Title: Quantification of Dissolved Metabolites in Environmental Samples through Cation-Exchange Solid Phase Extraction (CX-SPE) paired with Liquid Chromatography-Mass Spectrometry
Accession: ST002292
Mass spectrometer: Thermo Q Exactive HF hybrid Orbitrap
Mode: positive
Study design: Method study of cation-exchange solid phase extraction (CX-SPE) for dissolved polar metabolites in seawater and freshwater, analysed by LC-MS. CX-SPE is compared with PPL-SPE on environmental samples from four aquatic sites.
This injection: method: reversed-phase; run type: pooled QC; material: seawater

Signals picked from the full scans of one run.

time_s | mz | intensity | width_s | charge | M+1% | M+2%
498 | 470.233 | 7.0e4 | 6 | 1 | 40 | -
498 | 277.180 | 6.1e4 | 6 | - | - | -
498 | 229.075 | 6.5e4 | 3 | - | - | -
498 | 237.091 | 2.1e5 | 3 | 1 | 15 | -
499 | 255.102 | 2.1e5 | 3 | 1 | 19 | -
499 | 101.985 | 1.2e5 | 207 | - | - | -
499 | 460.195 | 7.8e4 | 11 | - | - | -
499 | 189.091 | 9.7e4 | 3 | - | - | -
501 | 341.244 | 7.1e4 | 9 | - | - | -
501 | 188.564 | 4.9e5 | 19 | - | - | -
501 | 194.975 | 1.1e5 | 168 | - | - | -
502 | 275.164 | 1.8e5 | 6 | 1 | 22 | -
502 | 350.175 | 6.7e4 | 6 | - | - | -
503 | 412.068 | 1.0e5 | 5 | 1 | 23 | -
503 | 392.134 | 2.3e5 | 5 | 1 | 20 | -
503 | 102.092 | 1.9e5 | 20 | - | - | -
503 | 420.166 | 1.4e5 | 6 | 1 | 25 | -
503 | 397.090 | 8.7e4 | 5 | - | - | -
503 | 280.137 | 6.7e4 | 2 | - | - | -
504 | 284.168 | 5.2e5 | 3 | 1 | 18 | -
504 | 256.137 | 3.5e5 | 3 | 1 | 13 | -
504 | 364.089 | 6.5e4 | 3 | - | - | -
505 | 184.003 | 1.4e5 | 352 | - | - | -
505 | 252.244 | 1.3e5 | 12 | - | - | -
505 | 111.537 | 8.2e4 | 51 | - | - | -
505 | 111.021 | 3.2e5 | 8 | - | - | -
506 | 315.159 | 7.9e4 | 4 | - | - | -
506 | 175.148 | 6.9e4 | 9 | - | - | -
506 | 442.202 | 6.4e4 | 5 | 1 | 31 | -
506 | 193.159 | 1.0e5 | 9 | - | - | -
507 | 273.254 | 3.5e5 | 9 | 1 | 16 | -
507 | 267.102 | 1.2e5 | 3 | - | - | -
507 | 211.169 | 9.9e4 | 9 | - | - | -
507 | 239.107 | 6.1e4 | 3 | - | - | -
507 | 250.178 | 2.8e5 | 9 | 1 | 17 | -
507 | 251.107 | 2.6e5 | 3 | 1 | 17 | -
507 | 156.991 | 1.2e5 | 206 | - | - | -
508 | 269.118 | 1.8e5 | 3 | 1 | 21 | -
508 | 223.112 | 1.1e5 | 3 | - | - | -
509 | 211.076 | 1.9e5 | 3 | - | - | -
509 | 319.133 | 1.0e5 | 5 | 1 | 32 | -
509 | 95.050 | 5.4e5 | 9 | - | - | -
509 | 158.981 | 1.2e5 | 379 | - | - | -
510 | 470.233 | 7.1e4 | 6 | - | - | -
511 | 167.549 | 1.5e5 | 33 | - | - | -
511 | 228.105 | 1.1e5 | 4 | - | - | -
511 | 331.133 | 8.4e4 | 4 | - | - | -
513 | 370.296 | 3.5e5 | 3 | 1 | 30 | -
513 | 278.011 | 2.0e5 | 7 | 1 | 15 | -
513 | 277.018 | 2.8e5 | 7 | - | - | -
513 | 237.091 | 2.0e5 | 3 | 1 | 17 | -
513 | 255.102 | 1.5e5 | 3 | 1 | 16 | -
513 | 268.180 | 1.4e5 | 3 | 1 | 27 | -
513 | 169.009 | 8.1e4 | 317 | - | - | -
513 | 199.169 | 7.3e4 | 5 | - | - | -
513 | 201.560 | 7.2e4 | 8 | - | - | -
514 | 191.107 | 1.3e5 | 7 | - | - | -
514 | 246.149 | 9.7e4 | 3 | - | - | -
515 | 111.021 | 3.1e5 | 5 | - | - | -
515 | 295.227 | 1.9e5 | 5 | 1 | 19 | -
515 | 376.270 | 1.9e5 | 5 | 1 | 24 | -
515 | 271.003 | 1.2e5 | 9 | - | - | -
515 | 277.217 | 9.1e4 | 5 | - | - | -
516 | 284.041 | 2.9e5 | 12 | - | - | -
516 | 273.149 | 6.5e4 | 7 | - | - | -
516 | 311.186 | 1.6e5 | 6 | 1 | 20 | -
516 | 106.029 | 9.1e4 | 168 | - | - | -
516 | 217.123 | 6.2e4 | 5 | - | - | -
517 | 95.050 | 5.0e5 | 2 | - | - | -
517 | 245.175 | 1.1e5 | 3 | - | - | -
517 | 203.604 | 6.4e4 | 3 | - | - | -
518 | 95.050 | 5.0e5 | 19 | - | - | -
518 | 335.128 | 6.2e4 | 2 | - | - | -
519 | 450.140 | 2.3e5 | 4 | 1 | 31 | -
519 | 455.096 | 6.5e4 | 4 | - | - | -
519 | 269.154 | 2.4e5 | 3 | - | - | -
519 | 478.172 | 1.5e5 | 5 | 1 | 21 | -
520 | 199.988 | 1.9e5 | 63 | - | - | -
522 | 188.564 | 4.4e5 | 3 | - | - | -
522 | 277.180 | 8.4e4 | 4 | - | - | -
522 | 219.607 | 7.5e4 | 4 | - | - | -
522 | 162.985 | 6.9e4 | 237 | - | - | -
522 | 470.233 | 6.2e4 | 4 | - | - | -
522 | 183.081 | 1.7e5 | 3 | - | - | -
522 | 102.027 | 6.3e4 | 2 | - | - | -
522 | 197.060 | 6.5e4 | 3 | - | - | -
523 | 277.084 | 3.1e5 | 3 | 1 | 15 | -
523 | 188.055 | 2.5e5 | 3 | 2 | 19 | -
523 | 375.102 | 1.9e5 | 3 | 1 | 25 | -
523 | 380.081 | 1.7e5 | 3 | 1 | 21 | -
523 | 300.160 | 1.6e5 | 3 | 1 | 26 | -
523 | 165.070 | 6.6e4 | 75 | - | - | -
523 | 194.554 | 6.5e4 | 3 | - | - | -
523 | 238.123 | 1.6e5 | 3 | - | - | -
523 | 94.546 | 1.1e5 | 21 | - | - | -
524 | 102.092 | 1.9e5 | 6 | - | - | -
524 | 343.296 | 1.4e5 | 4 | 1 | 23 | -
524 | 209.077 | 1.6e5 | 5 | - | - | -
524 | 286.180 | 2.2e5 | 4 | 1 | 23 | -
524 | 291.136 | 1.3e5 | 6 | - | - | -
525 | 432.239 | 1.1e5 | 3 | - | - | -
525 | 404.207 | 7.3e4 | 3 | - | - | -
525 | 387.180 | 6.9e4 | 3 | - | - | -
525 | 227.637 | 6.8e4 | 3 | - | - | -
525 | 259.133 | 6.6e4 | 4 | - | - | -
525 | 315.253 | 1.1e5 | 3 | - | - | -
525 | 206.622 | 7.6e4 | 4 | - | - | -
525 | 333.264 | 5.8e5 | 3 | 1 | 18 | -
525 | 297.243 | 3.1e5 | 3 | 1 | 21 | -
526 | 195.102 | 5.8e5 | 10 | 1 | 12 | -
526 | 247.133 | 5.1e5 | 3 | 1 | 14 | -
526 | 188.564 | 4.6e5 | 31 | - | - | -
526 | 227.136 | 3.0e5 | 4 | - | - | -
526 | 279.232 | 2.5e5 | 3 | 1 | 17 | -
526 | 355.246 | 1.0e5 | 3 | - | - | -
526 | 149.060 | 6.4e4 | 14 | - | - | -
526 | 207.560 | 3.3e5 | 2 | 2 | 26 | -
526 | 167.070 | 2.4e5 | 7 | - | - | -
526 | 373.086 | 1.6e5 | 2 | - | - | -
526 | 335.128 | 9.8e4 | 4 | - | - | -
526 | 292.191 | 9.6e4 | 3 | - | - | -
526 | 209.077 | 1.2e5 | 2 | - | - | -
527 | 216.096 | 1.3e5 | 24 | - | - | -
528 | 215.594 | 9.6e4 | 5 | - | - | -
528 | 353.215 | 8.1e4 | 3 | - | - | -
530 | 399.210 | 8.7e4 | 3 | - | - | -
530 | 102.092 | 1.5e5 | 3 | - | - | -
530 | 308.259 | 1.0e5 | 12 | - | - | -
530 | 111.021 | 2.8e5 | 8 | - | - | -
531 | 224.201 | 9.9e4 | 4 | - | - | -
531 | 331.191 | 1.3e5 | 4 | - | - | -
532 | 230.248 | 9.4e4 | 8 | - | - | -
532 | 249.131 | 1.0e5 | 4 | - | - | -
533 | 102.092 | 1.7e5 | 4 | - | - | -
533 | 442.202 | 7.2e4 | 3 | - | - | -
535 | 339.153 | 1.4e5 | 8 | - | - | -
535 | 269.118 | 1.4e5 | 3 | 1 | 15 | -
535 | 195.994 | 7.9e4 | 141 | - | - | -
535 | 251.107 | 7.3e4 | 3 | - | - | -
535 | 102.092 | 1.7e5 | 6 | - | - | -
536 | 124.041 | 1.2e5 | 59 | - | - | -
537 | 134.090 | 6.5e4 | 3 | - | - | -
537 | 135.097 | 4.0e5 | 3 | 1 | 16 | -
537 | 193.102 | 1.2e5 | 3 | - | - | -
537 | 313.179 | 1.2e5 | 3 | - | - | -
537 | 153.033 | 8.5e4 | 249 | - | - | -
538 | 192.096 | 3.8e5 | 3 | 1 | 10 | -
538 | 359.243 | 2.0e5 | 3 | 1 | 25 | -
538 | 315.188 | 1.1e5 | 3 | - | - | -
538 | 474.211 | 2.8e5 | 8 | 1 | 30 | -
538 | 307.097 | 9.6e4 | 3 | - | - | -
539 | 95.050 | 4.2e5 | 4 | - | - | -
539 | 209.077 | 1.2e5 | 12 | - | - | -
539 | 433.184 | 8.1e4 | 8 | - | - | -
539 | 362.124 | 8.0e4 | 7 | - | - | -
539 | 207.175 | 1.1e5 | 4 | - | - | -
539 | 219.117 | 1.2e5 | 3 | - | - | -
539 | 226.217 | 1.1e5 | 3 | - | - | -
540 | 498.120 | 6.2e4 | 3 | - | - | -
540 | 319.133 | 2.0e5 | 4 | 1 | 21 | -
540 | 328.191 | 1.9e5 | 3 | 1 | 27 | -
540 | 222.584 | 1.0e5 | 3 | - | - | -
540 | 202.070 | 4.0e5 | 3 | 2 | 31 | -
540 | 195.070 | 3.5e5 | 3 | 2 | 26 | -
540 | 305.115 | 1.7e5 | 3 | 1 | 16 | -
540 | 367.086 | 8.1e4 | 3 | - | - | -
541 | 102.092 | 1.7e5 | 7 | - | - | -
541 | 209.077 | 1.3e5 | 13 | - | - | -
541 | 94.546 | 1.1e5 | 9 | - | - | -
541 | 168.010 | 8.2e4 | 271 | - | - | -
541 | 215.583 | 7.4e4 | 3 | - | - | -
541 | 253.126 | 6.6e4 | 5 | - | - | -
542 | 95.050 | 4.2e5 | 4 | - | - | -
542 | 167.549 | 1.3e5 | 2 | - | - | -
542 | 223.076 | 7.5e4 | 3 | - | - | -
543 | 288.939 | 7.5e4 | 358 | - | - | -
543 | 255.102 | 1.1e5 | 3 | - | - | -
544 | 348.160 | 7.7e4 | 6 | - | - | -
544 | 437.044 | 6.6e4 | 8 | - | - | -
544 | 227.201 | 6.2e4 | 6 | - | - | -
545 | 329.005 | 6.5e4 | 3 | - | - | -
545 | 327.009 | 6.1e4 | 3 | - | - | -
546 | 209.190 | 1.3e5 | 5 | 1 | 17 | -
546 | 272.259 | 8.6e4 | 7 | - | - | -
547 | 281.118 | 1.5e5 | 3 | 1 | 20 | -
547 | 208.615 | 8.5e4 | 5 | - | - | -
547 | 376.260 | 4.8e5 | 3 | 1 | 21 | -
547 | 421.318 | 3.5e5 | 3 | 1 | 22 | -
547 | 272.222 | 1.3e5 | 3 | - | - | -
547 | 263.107 | 1.0e5 | 3 | - | - | -
547 | 254.212 | 6.8e4 | 3 | - | - | -
548 | 162.547 | 7.7e4 | 13 | - | - | -
549 | 460.212 | 1.1e5 | 3 | 1 | 37 | -
549 | 234.185 | 8.1e4 | 5 | - | - | -
550 | 339.153 | 3.5e5 | 3 | 1 | 21 | -
550 | 216.094 | 1.3e5 | 27 | - | - | -
550 | 102.092 | 1.6e5 | 8 | - | - | -
550 | 287.164 | 7.4e4 | 4 | - | - | -
551 | 261.149 | 1.1e5 | 4 | - | - | -
551 | 95.050 | 3.8e5 | 2 | - | - | -
